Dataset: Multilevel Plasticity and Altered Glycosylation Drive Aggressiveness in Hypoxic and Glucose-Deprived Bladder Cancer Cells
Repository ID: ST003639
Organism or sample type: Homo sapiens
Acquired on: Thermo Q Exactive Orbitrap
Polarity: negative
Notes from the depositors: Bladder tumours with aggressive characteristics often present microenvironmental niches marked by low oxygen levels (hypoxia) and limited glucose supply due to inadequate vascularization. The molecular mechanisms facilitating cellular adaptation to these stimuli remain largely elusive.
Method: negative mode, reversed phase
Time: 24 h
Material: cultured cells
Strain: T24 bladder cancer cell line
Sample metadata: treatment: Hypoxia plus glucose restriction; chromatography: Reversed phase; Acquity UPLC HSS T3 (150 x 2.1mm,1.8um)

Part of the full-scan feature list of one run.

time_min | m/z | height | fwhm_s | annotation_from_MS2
0.81 | 274.793 | 1.0e6 | 5 |
0.81 | 131.045 | 6.0e5 | 5 |
0.83 | 160.842 | 8.3e7 | 19 |
0.83 | 162.839 | 7.6e7 | 6 |
0.83 | 92.927 | 6.8e7 | 6 |
0.83 | 146.045 | 5.2e7 | 6 |
0.83 | 164.836 | 2.4e7 | 19 |
0.83 | 152.883 | 1.4e7 | 6 |
0.83 | 150.886 | 1.3e7 | 6 |
0.83 | 204.004 | 1.3e7 | 6 |
0.83 | 132.029 | 1.1e7 | 6 |
0.83 | 210.842 | 1.0e7 | 6 |
0.83 | 225.987 | 8.6e6 | 6 |
0.83 | 96.921 | 7.4e6 | 7 |
0.83 | 284.776 | 5.4e6 | 5 |
0.83 | 212.839 | 5.1e6 | 6 |
0.83 | 158.846 | 5.1e6 | 17 |
0.83 | 206.001 | 4.6e6 | 5 |
0.83 | 283.946 | 4.6e6 | 5 |
0.83 | 128.034 | 4.1e6 | 7 |
0.83 | 286.773 | 3.6e6 | 5 |
0.83 | 282.779 | 3.1e6 | 5 |
0.83 | 189.989 | 2.8e6 | 6 |
0.83 | 285.943 | 2.7e6 | 3 |
0.83 | 388.714 | 2.6e6 | 5 |
0.83 | 166.833 | 2.4e6 | 17 |
0.83 | 168.043 | 2.3e6 | 8 |
0.83 | 342.734 | 2.2e6 | 5 |
0.83 | 344.732 | 1.9e6 | 5 |
0.83 | 110.898 | 1.9e6 | 7 |
0.83 | 218.036 | 1.9e6 | 8 |
0.83 | 388.761 | 1.6e6 | 8 |
0.83 | 401.860 | 1.5e6 | 3 |
0.83 | 168.027 | 1.5e6 | 5 |
0.83 | 177.844 | 1.4e6 | 6 |
0.83 | 341.905 | 1.3e6 | 3 |
0.83 | 179.841 | 1.2e6 | 6 |
0.83 | 386.764 | 1.2e6 | 7 |
0.83 | 288.770 | 1.2e6 | 5 |
0.83 | 102.055 | 1.1e6 | 5 |
0.83 | 343.902 | 1.1e6 | 3 |
0.83 | 197.817 | 1.1e6 | 10 |
0.83 | 226.817 | 1.1e6 | 6 |
0.83 | 211.971 | 9.5e5 | 6 |
0.83 | 124.007 | 9.2e5 | 7 |
0.83 | 195.820 | 8.9e5 | 10 |
0.83 | 191.986 | 8.6e5 | 6 |
0.83 | 269.930 | 7.9e5 | 6 |
0.83 | 224.819 | 7.8e5 | 6 |
0.83 | 299.920 | 7.6e5 | 3 |
0.83 | 261.964 | 7.6e5 | 5 |
0.83 | 241.961 | 7.5e5 | 5 |
0.83 | 352.784 | 7.3e5 | 10 |
0.83 | 410.743 | 7.0e5 | 9 |
0.83 | 403.858 | 6.8e5 | 3 |
0.83 | 140.011 | 6.4e5 | 10 |
0.85 | 212.887 | 4.5e6 | 14 |
0.85 | 270.846 | 3.1e6 | 12 |
0.85 | 214.884 | 2.9e6 | 14 |
0.85 | 272.843 | 2.9e6 | 12 |
0.85 | 330.802 | 2.7e6 | 11 |
0.85 | 328.805 | 2.1e6 | 11 |
0.85 | 80.974 | 2.1e6 | 12 |
0.85 | 332.799 | 1.4e6 | 10 |
0.85 | 234.869 | 1.1e6 | 14 |
0.85 | 82.971 | 1.1e6 | 12 |
0.85 | 390.758 | 1.1e6 | 9 |
0.85 | 274.841 | 9.9e5 | 11 |
0.85 | 236.866 | 7.5e5 | 12 |
0.85 | 345.946 | 7.3e5 | 7 |
0.85 | 292.829 | 7.0e5 | 14 |
0.85 | 346.776 | 6.8e5 | 10 |
0.85 | 294.825 | 6.1e5 | 11 |
0.86 | 346.057 | 3.6e6 | 4 |
0.86 | 323.030 | 1.5e6 | 7 |
0.86 | 266.006 | 1.3e6 | 10 |
0.86 | 404.016 | 1.0e6 | 4 |
0.86 | 199.795 | 7.4e5 | 10 |
0.89 | 197.808 | 1.8e8 | 20 |
0.89 | 195.811 | 1.4e8 | 19 |
0.89 | 201.802 | 1.8e7 | 19 |
0.89 | 154.928 | 1.2e7 | 15 |
0.89 | 193.816 | 8.8e6 | 19 |
0.89 | 156.925 | 4.2e6 | 14 |
0.89 | 135.030 | 3.4e6 | 5 |
0.89 | 196.811 | 2.9e6 | 19 |
0.89 | 320.063 | 2.0e6 | 5 |
0.89 | 203.799 | 1.7e6 | 11 |
0.89 | 174.040 | 1.6e6 | 6 |
0.89 | 342.045 | 1.3e6 | 4 |
0.89 | 134.943 | 1.2e6 | 12 |
0.89 | 302.053 | 1.0e6 | 4 |
0.89 | 136.917 | 9.2e5 | 14 |
0.89 | 199.797 | 6.0e5 | 6 |
0.91 | 96.969 | 2.0e7 | 9 |
0.91 | 132.946 | 3.4e6 | 12 |
0.91 | 158.920 | 1.1e6 | 16 |
0.93 | 161.842 | 3.0e6 | 20 |
0.93 | 144.869 | 2.5e6 | 16 |
0.93 | 146.866 | 2.4e6 | 16 |
0.93 | 159.845 | 2.0e6 | 19 |
0.93 | 130.924 | 9.7e5 | 16 |
0.93 | 197.818 | 8.5e5 | 21 |
0.93 | 128.891 | 7.9e5 | 17 |
0.93 | 262.785 | 7.8e5 | 19 |
0.93 | 130.888 | 7.6e5 | 19 |
0.93 | 146.982 | 7.1e5 | 6 |
0.93 | 148.863 | 6.4e5 | 19 |
0.95 | 162.839 | 4.6e7 | 14 |
0.95 | 89.023 | 7.3e6 | 9 |
0.95 | 78.958 | 1.9e6 | 16 |
0.95 | 274.888 | 1.5e6 | 12 |
0.95 | 194.947 | 1.2e6 | 11 |
0.95 | 332.847 | 1.0e6 | 12 |
0.95 | 198.918 | 7.7e5 | 13 |
0.95 | 334.844 | 7.0e5 | 12 |
0.95 | 222.843 | 6.3e5 | 23 |
0.97 | 216.929 | 2.3e6 | 13 |
0.97 | 176.936 | 1.0e6 | 11 |
0.99 | 96.959 | 1.2e7 | 11 |
0.99 | 154.918 | 2.3e6 | 13 |
0.99 | 216.919 | 1.8e6 | 9 |
0.99 | 234.860 | 9.6e5 | 13 |
0.99 | 274.879 | 7.8e5 | 10 |
0.99 | 236.857 | 7.1e5 | 13 |
0.99 | 290.969 | 6.8e5 | 13 |
1.01 | 156.915 | 7.9e5 | 13 |
1.08 | 119.946 | 1.1e6 | 28 |
1.14 | 205.840 | 1.5e7 | 14 |
1.14 | 209.834 | 4.6e6 | 14 |
1.14 | 177.845 | 2.3e6 | 15 |
1.14 | 179.842 | 2.2e6 | 15 |
1.14 | 102.956 | 1.7e6 | 17 |
1.14 | 181.839 | 6.5e5 | 15 |
1.14 | 104.953 | 6.1e5 | 18 |
1.16 | 161.849 | 1.8e6 | 14 |
1.16 | 163.846 | 1.7e6 | 14 |
1.18 | 189.870 | 1.5e6 | 43 |
1.21 | 154.898 | 1.1e6 | 18 |
1.21 | 168.949 | 1.0e6 | 58 |
1.21 | 203.844 | 9.4e5 | 14 |
1.21 | 156.895 | 7.0e5 | 18 |
1.23 | 215.869 | 2.4e6 | 48 |
1.23 | 187.873 | 2.3e6 | 13 |
1.25 | 197.902 | 1.6e6 | 52 |
1.27 | 91.003 | 6.1e5 | 258 |
1.29 | 306.078 | 3.2e7 | 5 |
1.29 | 135.031 | 1.5e7 | 5 |
1.29 | 213.889 | 1.0e7 | 5 |
1.29 | 255.823 | 4.8e6 | 9 |
1.29 | 128.035 | 4.7e6 | 5 |
1.29 | 320.063 | 4.6e6 | 5 |
1.29 | 328.060 | 4.4e6 | 5 |
1.29 | 257.820 | 4.4e6 | 9 |
1.29 | 346.057 | 3.5e6 | 5 |
1.29 | 178.920 | 3.3e6 | 5 |
1.29 | 362.052 | 3.1e6 | 6 |
1.29 | 174.040 | 3.0e6 | 4 |
1.29 | 146.982 | 2.9e6 | 5 |
1.29 | 157.863 | 2.5e6 | 22 |
1.29 | 214.897 | 2.1e6 | 4 |
1.29 | 122.893 | 2.1e6 | 41 |
1.29 | 302.053 | 2.0e6 | 5 |
1.29 | 159.860 | 1.7e6 | 17 |
1.29 | 125.872 | 1.7e6 | 40 |
1.29 | 259.817 | 1.5e6 | 13 |
1.29 | 216.894 | 1.3e6 | 4 |
1.29 | 180.066 | 1.1e6 | 5 |
1.29 | 127.869 | 1.1e6 | 38 |
1.29 | 217.884 | 1.1e6 | 5 |
1.29 | 157.011 | 1.1e6 | 5 |
1.29 | 323.030 | 1.0e6 | 5 |
1.29 | 180.917 | 9.8e5 | 4 |
1.29 | 148.980 | 8.5e5 | 4 |
1.29 | 171.008 | 7.7e5 | 4 |
1.29 | 188.949 | 7.4e5 | 5 |
1.29 | 386.019 | 7.4e5 | 4 |
1.29 | 395.974 | 7.2e5 | 4 |
1.29 | 662.104 | 6.9e5 | 4 |
1.29 | 176.998 | 6.8e5 | 5 |
1.29 | 359.997 | 6.6e5 | 4 |
1.29 | 347.041 | 6.6e5 | 5 |
1.29 | 147.029 | 6.6e5 | 4 |
1.29 | 169.899 | 6.4e5 | 4 |
1.29 | 124.890 | 6.2e5 | 40 |
1.29 | 404.044 | 6.1e5 | 4 |
1.29 | 211.894 | 6.0e5 | 4 |
1.31 | 89.023 | 1.1e7 | 6 |
1.31 | 342.045 | 9.6e5 | 5 |
1.36 | 115.003 | 6.9e5 | 6 |
1.36 | 221.843 | 6.2e5 | 45 |
1.38 | 265.852 | 6.6e5 | 48 |
1.44 | 217.866 | 1.5e6 | 48 |
1.44 | 219.846 | 9.6e5 | 48 |
1.46 | 130.087 | 3.0e6 | 6 |
1.46 | 117.018 | 2.9e6 | 8 |
1.46 | 267.074 | 1.7e6 | 7 |
1.59 | 164.927 | 2.2e6 | 42 |
1.59 | 180.899 | 2.0e6 | 296 |
1.68 | 182.897 | 6.7e5 | 300 |
1.72 | 164.071 | 8.3e6 | 5 |
1.74 | 310.003 | 8.6e5 | 5 |
1.74 | 232.060 | 6.0e5 | 5 |
1.81 | 218.104 | 7.8e6 | 5 |
1.83 | 207.931 | 2.7e6 | 76 |
1.92 | 196.894 | 6.8e5 | 191 |
1.96 | 342.089 | 1.2e6 | 4 |
1.99 | 203.083 | 2.9e6 | 5 |
1.99 | 170.871 | 2.3e6 | 132 |
1.99 | 172.868 | 1.5e6 | 132 |
2.01 | 198.033 | 5.6e7 | 5 |
2.01 | 178.978 | 2.3e7 | 173 |
2.01 | 150.982 | 6.9e6 | 199 |
2.01 | 343.964 | 4.0e6 | 5 |
2.01 | 266.021 | 2.4e6 | 5 |
2.01 | 327.992 | 2.3e6 | 5 |
2.01 | 206.973 | 2.0e6 | 158 |
2.01 | 126.880 | 1.8e6 | 136 |
2.01 | 333.935 | 1.8e6 | 5 |
2.01 | 345.961 | 1.3e6 | 5 |
2.01 | 329.989 | 6.9e5 | 5 |
2.03 | 145.050 | 9.0e5 | 6 |
2.07 | 307.857 | 6.3e5 | 135 |
2.14 | 277.124 | 1.4e6 | 5 |
2.20 | 239.904 | 8.2e5 | 297 |
2.36 | 159.066 | 8.5e5 | 12 |
2.40 | 165.019 | 2.1e6 | 17 |
2.44 | 129.055 | 6.3e5 | 117 |
2.53 | 186.114 | 1.3e6 | 5 |
2.60 | 209.046 | 7.8e6 | 7 |
2.69 | 131.071 | 7.5e5 | 17 |
2.71 | 173.082 | 4.0e6 | 7 |
2.77 | 159.102 | 1.3e6 | 8 |
2.88 | 307.113 | 1.2e6 | 9 |
2.88 | 171.066 | 1.1e6 | 11 |
2.88 | 200.129 | 6.7e5 | 4 |
2.93 | 353.050 | 3.1e6 | 5 |
3.01 | 423.179 | 6.5e5 | 5 |
3.04 | 157.087 | 8.6e5 | 17 |
3.08 | 256.956 | 1.9e6 | 195 |
3.10 | 228.961 | 5.2e6 | 224 |
3.10 | 162.839 | 3.5e6 | 75 |
3.10 | 252.947 | 6.3e5 | 194 |
3.17 | 187.098 | 8.2e6 | 5 |
3.17 | 226.028 | 1.9e6 | 5 |
3.25 | 240.044 | 1.3e6 | 4 |
3.34 | 214.145 | 2.0e6 | 5 |
3.34 | 249.033 | 1.0e6 | 7 |
3.41 | 145.086 | 3.7e6 | 8 |
3.41 | 195.968 | 7.8e5 | 202 |
3.43 | 121.029 | 1.2e6 | 412 |
3.58 | 308.865 | 1.7e6 | 264 |
3.60 | 182.988 | 3.3e7 | 13 |
3.60 | 112.985 | 1.4e7 | 18 |
3.60 | 228.994 | 6.9e6 | 13 |
3.60 | 245.985 | 3.3e6 | 17 |
3.60 | 132.991 | 1.4e6 | 13 |
3.60 | 366.986 | 1.1e6 | 10 |
3.60 | 296.982 | 8.6e5 | 18 |
3.65 | 250.908 | 1.1e6 | 189 |
3.69 | 201.113 | 8.5e5 | 7 |
3.71 | 230.140 | 1.9e6 | 10 |
3.71 | 159.102 | 1.6e6 | 8 |
3.73 | 171.102 | 1.0e6 | 16 |
3.75 | 138.019 | 1.4e6 | 16 |
3.75 | 168.103 | 1.1e6 | 7 |
3.78 | 190.928 | 8.0e6 | 298 |
3.84 | 228.161 | 4.8e6 | 7 |
3.93 | 168.887 | 2.5e6 | 136 |
3.97 | 306.939 | 7.0e5 | 209 |
3.99 | 310.859 | 7.1e5 | 206 |
4.08 | 325.855 | 6.8e5 | 244 |
4.10 | 174.956 | 1.4e7 | 139 |
4.10 | 146.938 | 6.9e6 | 139 |
4.19 | 159.102 | 7.5e5 | 9 |
4.26 | 211.098 | 1.0e6 | 9 |
4.26 | 215.129 | 7.3e5 | 7 |
4.36 | 224.909 | 5.8e6 | 262 |
4.36 | 180.919 | 1.2e6 | 245 |
4.39 | 242.177 | 3.2e7 | 8 | C13H24NO3-
4.39 | 342.102 | 1.2e6 | 6 |
4.39 | 104.927 | 7.4e5 | 258 |
4.39 | 183.005 | 7.1e5 | 13 |
4.39 | 372.135 | 6.9e5 | 6 |
4.43 | 171.102 | 2.0e6 | 9 |
4.45 | 194.905 | 7.7e5 | 306 |
4.49 | 320.887 | 2.8e6 | 273 |
4.49 | 103.919 | 1.3e6 | 324 |
4.49 | 337.878 | 7.7e5 | 268 |
4.54 | 401.089 | 9.5e5 | 8 |
4.65 | 146.938 | 7.0e6 | 160 |
4.74 | 230.882 | 6.0e5 | 326 |
4.80 | 102.948 | 1.4e6 | 298 |
4.89 | 240.911 | 3.2e6 | 315 |
4.91 | 251.097 | 3.3e6 | 9 |
4.95 | 173.118 | 9.6e5 | 9 |
5.06 | 236.980 | 1.1e6 | 25 |
5.06 | 183.103 | 8.2e5 | 8 |
5.08 | 209.085 | 1.6e6 | 9 |
5.11 | 221.082 | 1.8e6 | 9 |
5.17 | 297.172 | 6.5e5 | 9 |
5.21 | 241.900 | 6.2e6 | 252 |
5.21 | 195.906 | 1.1e6 | 245 |
5.21 | 212.885 | 1.0e6 | 311 |
5.21 | 215.881 | 6.3e5 | 342 |
5.24 | 484.270 | 1.5e7 | 8 |
5.24 | 501.260 | 1.2e6 | 8 |
5.24 | 474.241 | 1.1e6 | 8 |
5.24 | 630.201 | 6.5e5 | 8 |
5.28 | 168.887 | 3.0e6 | 82 |
5.28 | 223.912 | 7.6e5 | 282 |
5.35 | 299.199 | 1.8e6 | 8 |
5.41 | 243.161 | 9.6e5 | 9 |
5.43 | 484.269 | 8.2e7 | 9 | LPC 12:0, C20H42NO7P [M+HCOO]-
5.43 | 197.890 | 6.0e6 | 299 |
5.43 | 501.260 | 5.9e6 | 9 |
5.43 | 474.241 | 5.2e6 | 9 |
5.43 | 162.839 | 4.4e6 | 82 |
5.43 | 424.248 | 2.7e6 | 9 |
5.43 | 207.919 | 2.7e6 | 295 |
5.43 | 153.899 | 2.6e6 | 282 |
5.43 | 584.195 | 2.1e6 | 9 |
5.43 | 152.978 | 2.0e6 | 97 |
5.43 | 199.887 | 2.0e6 | 298 |
5.43 | 614.228 | 1.9e6 | 9 |
5.43 | 552.257 | 1.5e6 | 9 |
5.43 | 136.909 | 1.4e6 | 318 |
5.43 | 128.877 | 1.3e6 | 86 |
5.43 | 163.928 | 1.3e6 | 266 |
5.43 | 180.973 | 1.2e6 | 94 |
5.43 | 629.204 | 6.4e5 | 9 |
5.45 | 923.542 | 2.3e6 | 7 |
5.45 | 630.201 | 1.7e6 | 9 |
5.45 | 123.901 | 1.4e6 | 291 |
5.45 | 155.897 | 7.5e5 | 290 |
5.45 | 159.878 | 6.7e5 | 382 |
5.45 | 601.184 | 6.4e5 | 9 |
5.48 | 189.858 | 1.1e7 | 383 |
5.48 | 230.956 | 8.4e5 | 127 |
5.50 | 187.861 | 1.7e7 | 383 |
5.50 | 141.867 | 3.1e6 | 373 |
5.50 | 191.855 | 1.7e6 | 382 |
5.50 | 270.208 | 1.3e6 | 8 | C15H28NO3-
5.50 | 185.866 | 1.1e6 | 381 |
5.50 | 239.060 | 1.0e6 | 9 |
5.50 | 294.983 | 8.7e5 | 9 |
5.50 | 355.030 | 8.1e5 | 8 |
5.52 | 214.880 | 1.6e7 | 316 |
5.52 | 216.877 | 5.0e6 | 315 |
5.52 | 170.884 | 9.3e5 | 306 |
5.52 | 186.898 | 7.3e5 | 285 |
5.96 | 168.887 | 2.4e6 | 108 |
5.96 | 469.366 | 1.9e6 | 8 |
6.00 | 293.177 | 1.1e6 | 8 |
6.05 | 191.946 | 3.1e6 | 396 |
6.07 | 158.978 | 2.6e6 | 307 |
6.20 | 189.931 | 1.7e6 | 382 |
6.20 | 146.961 | 1.0e6 | 378 |
6.31 | 145.941 | 1.4e6 | 378 |
6.38 | 242.944 | 6.6e5 | 403 |
6.40 | 174.956 | 1.5e7 | 253 |
6.40 | 304.915 | 1.4e6 | 180 |
6.40 | 288.937 | 6.0e5 | 371 |
6.42 | 240.903 | 8.6e5 | 137 |
6.44 | 279.161 | 6.1e5 | 8 |
6.49 | 319.890 | 6.1e5 | 365 |
6.51 | 239.129 | 2.3e6 | 7 |
6.55 | 197.852 | 6.1e5 | 336 |
6.57 | 327.230 | 7.3e5 | 8 |
6.60 | 459.204 | 2.3e6 | 8 |
6.62 | 287.082 | 1.8e6 | 8 |
6.62 | 303.055 | 1.6e6 | 7 |
6.62 | 157.123 | 1.3e6 | 8 |
6.71 | 194.082 | 2.6e6 | 8 |
6.77 | 242.083 | 3.8e6 | 7 |
6.90 | 225.927 | 7.3e5 | 203 |
6.95 | 538.317 | 7.2e5 | 9 |
6.97 | 143.107 | 6.5e5 | 450 |
6.99 | 255.234 | 2.1e6 | 7 |
6.99 | 444.335 | 1.4e6 | 7 |
7.01 | 162.839 | 5.1e6 | 82 |
7.04 | 459.204 | 1.1e6 | 8 |
7.06 | 208.098 | 6.0e5 | 8 |
7.10 | 208.937 | 7.5e5 | 197 |
7.17 | 162.839 | 5.7e6 | 16 |
7.21 | 281.249 | 1.0e6 | 8 |
7.21 | 470.350 | 8.4e5 | 7 |
7.23 | 210.867 | 1.1e6 | 152 |
7.32 | 524.280 | 7.8e5 | 7 |
7.34 | 500.280 | 1.3e6 | 7 |
7.37 | 171.139 | 8.1e5 | 74 |
7.39 | 301.098 | 7.3e5 | 7 |
7.39 | 313.080 | 6.6e5 | 7 |
7.43 | 213.883 | 1.2e6 | 193 |
7.45 | 170.833 | 9.3e5 | 167 |
7.50 | 158.978 | 2.4e6 | 26 |
7.58 | 540.333 | 9.7e5 | 7 |
7.63 | 160.842 | 7.4e6 | 90 |
7.63 | 132.867 | 2.6e6 | 367 |
7.63 | 277.145 | 1.2e6 | 5 |
